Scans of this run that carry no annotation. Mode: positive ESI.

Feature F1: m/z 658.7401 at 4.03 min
80.0546;21  89.0614;100  102.0672;16  133.0853;79  175.0968;21  177.1132;93  186.1183;20  188.1027;25  210.1190;17  221.1400;29  243.1434;15  265.1656;22  611.3058;15  613.9788;16

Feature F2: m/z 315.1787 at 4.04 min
109.0980;10  110.0697;8  157.0090;9  164.9826;11  171.0913;9  175.1191;10  198.8726;9  212.2063;18  221.1042;10  225.1513;9  257.1341;9  261.1542;10  313.2310;11  315.1774;100

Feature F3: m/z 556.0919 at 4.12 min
87.0462;16  89.0594;100  90.0644;23  102.0676;31  124.0815;29  133.0867;96  146.0925;56  168.1087;33  177.1121;53  199.1255;35  221.1362;29  229.1439;38  243.1470;17  265.1612;17

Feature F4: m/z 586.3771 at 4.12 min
87.0467;11  89.0597;47  102.0676;14  117.0888;12  133.0872;40  166.0935;10  177.1109;22  188.1039;19  199.1321;100  221.1438;16  254.1421;10  265.1735;10  551.3452;32  586.3731;69

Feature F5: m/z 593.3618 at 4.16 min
89.0597;9  102.0686;8  120.0858;4  124.0807;7  133.0870;11  177.1123;13  178.1167;5  199.1326;16  210.1175;5  254.1438;4  299.1500;4  327.2157;8  466.2298;8  591.3331;100

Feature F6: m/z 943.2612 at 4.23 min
443.1298;39  444.1349;31  445.1352;12  483.1268;100  484.1275;21  485.1325;9

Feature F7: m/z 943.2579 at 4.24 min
258.0699;6  273.1437;5  339.2825;6  443.1309;29  444.1367;20  445.1318;7  446.1275;7  483.0704;13  483.1233;100  484.1300;11  485.1238;8  496.2700;6  566.7148;6  941.4965;6

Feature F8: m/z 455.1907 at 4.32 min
109.1086;17  119.0777;9  143.1048;8  144.0789;11  151.1121;17  180.1002;9  189.1634;8  221.1554;18  267.2206;8  285.1563;9  289.2060;8  357.2773;21  448.2195;11  455.1872;100

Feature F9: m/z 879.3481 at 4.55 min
191.0006;4  209.0113;3  227.0224;3  245.0335;4  319.0869;8  337.0959;26  338.0977;5  355.1063;54  356.1089;9  599.2162;100  600.2208;32  601.2249;7

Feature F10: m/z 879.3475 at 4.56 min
191.0028;4  209.0127;4  319.0864;8  337.0967;24  338.0987;4  355.1071;51  356.1099;8  599.2170;100  600.2204;36  601.2237;7

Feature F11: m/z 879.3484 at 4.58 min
191.0017;4  227.0224;5  245.0332;3  319.0863;8  337.0969;25  338.0992;5  355.1068;54  356.1094;6  599.2167;100  600.2209;30  601.2233;6

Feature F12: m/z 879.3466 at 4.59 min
167.0374;4  209.0113;4  319.0885;6  337.0952;20  355.1081;48  356.1095;9  599.2166;100  600.2196;35  601.2177;7

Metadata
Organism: Homo sapiens
MS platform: maXis
Study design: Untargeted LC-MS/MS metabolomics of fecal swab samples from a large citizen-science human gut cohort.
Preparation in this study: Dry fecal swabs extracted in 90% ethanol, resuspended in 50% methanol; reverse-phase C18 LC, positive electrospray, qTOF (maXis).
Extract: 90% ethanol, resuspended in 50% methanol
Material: feces
Clinical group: unhealthy (not otherwise specified)
Dataset: AmericanGut3K dataset
